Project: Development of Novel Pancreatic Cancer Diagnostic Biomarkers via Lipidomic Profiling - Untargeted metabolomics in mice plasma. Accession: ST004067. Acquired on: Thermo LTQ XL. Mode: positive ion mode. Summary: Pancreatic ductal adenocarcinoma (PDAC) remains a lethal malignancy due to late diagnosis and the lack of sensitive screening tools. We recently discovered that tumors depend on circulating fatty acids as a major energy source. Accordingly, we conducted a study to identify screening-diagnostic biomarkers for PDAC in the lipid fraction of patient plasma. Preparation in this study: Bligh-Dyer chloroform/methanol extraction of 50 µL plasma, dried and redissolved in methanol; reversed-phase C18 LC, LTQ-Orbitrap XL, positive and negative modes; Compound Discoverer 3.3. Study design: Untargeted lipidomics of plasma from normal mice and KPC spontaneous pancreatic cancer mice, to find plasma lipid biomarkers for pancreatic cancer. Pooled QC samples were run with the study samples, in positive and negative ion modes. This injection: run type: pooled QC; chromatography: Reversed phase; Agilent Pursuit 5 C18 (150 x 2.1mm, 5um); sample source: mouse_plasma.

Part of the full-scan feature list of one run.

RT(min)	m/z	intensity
11.82	629.577	9.8e5
11.88	149.023	1.4e6
12.05	522.558	8.8e5
12.06	544.540	5.4e5
12.32	414.267	4.3e5
12.52	414.267	4.2e5
12.67	282.174	5.2e5
12.67	414.267	4.3e5
12.76	606.653	4.1e5
12.79	79.075	5.3e5
12.96	79.075	5.4e5
13.08	325.309	4.6e5
13.12	171.098	4.5e5
13.16	414.267	4.8e5
13.37	533.524	5.9e6
13.37	79.075	4.9e5
13.41	282.174	4.6e5
13.54	309.202	9.6e5
13.56	83.046	5.5e5
13.58	282.175	4.4e5
13.66	282.174	5.1e5
13.83	83.046	5.3e5
14.15	282.174	5.6e5
14.15	158.963	5.0e5
14.17	281.171	3.7e6
14.17	83.046	5.8e5
14.17	171.098	4.6e5
14.32	365.301	1.0e6
14.33	391.283	1.0e6
14.33	79.075	4.5e5
14.41	171.098	4.3e5
14.52	83.046	6.0e5
14.58	79.075	5.2e5
14.61	83.046	4.8e5
14.67	325.309	4.3e5
14.78	79.075	4.9e5
14.81	414.268	4.9e5
14.81	171.098	4.4e5
14.85	195.035	4.0e5
14.98	83.046	5.0e5
15.03	171.098	4.7e5
15.16	171.098	4.8e5
15.19	79.075	5.5e5
15.26	83.046	5.5e5
15.39	83.046	5.7e5
15.40	79.075	4.7e5
15.49	171.098	4.2e5
15.54	83.046	6.8e5
15.54	414.268	5.2e5
15.54	79.075	5.0e5
15.70	301.140	8.0e6
15.70	413.264	2.2e6
15.70	79.075	5.1e5
15.94	79.075	5.6e5
15.95	414.267	5.4e5
16.01	561.555	1.3e6
16.06	414.267	4.8e5
16.13	171.098	5.2e5
16.22	185.092	1.3e6
16.22	83.046	6.2e5
16.22	414.267	5.0e5
16.42	393.296	7.2e5
16.47	79.075	5.2e5
16.49	83.046	5.5e5
16.51	143.045	1.1e6
16.64	209.051	1.1e6
16.64	79.075	4.8e5
16.84	83.046	5.8e5
16.87	79.075	5.3e5
16.89	115.014	6.8e5
17.05	158.963	4.6e5
17.05	414.267	4.4e5
17.29	195.035	7.2e5
17.35	466.532	4.8e5
17.45	104.114	3.2e5
17.56	362.925	5.6e5
17.57	226.950	3.4e6
17.57	158.963	2.2e6
17.57	90.976	1.2e6
17.57	294.938	6.9e5
17.57	134.117	5.5e5
17.58	118.122	4.7e5
17.59	83.046	1.0e6
17.65	288.920	4.5e5
17.66	220.933	5.4e5
17.70	152.946	6.4e5
17.74	191.022	7.3e5
17.74	205.074	6.1e6
17.75	145.016	7.3e6
17.75	189.096	3.9e6
17.75	161.065	1.1e6
17.75	129.039	9.6e5
17.75	177.043	8.7e5
17.75	274.974	5.7e5
17.75	163.027	5.5e5
17.75	116.985	5.0e5
17.83	185.092	4.2e5
17.89	143.045	3.2e5
18.14	195.035	3.1e5
18.64	177.042	2.5e5
18.64	185.092	2.4e5
18.90	171.098	2.7e5
19.00	115.401	2.6e5
19.38	191.022	2.4e5
19.88	195.035	2.6e5
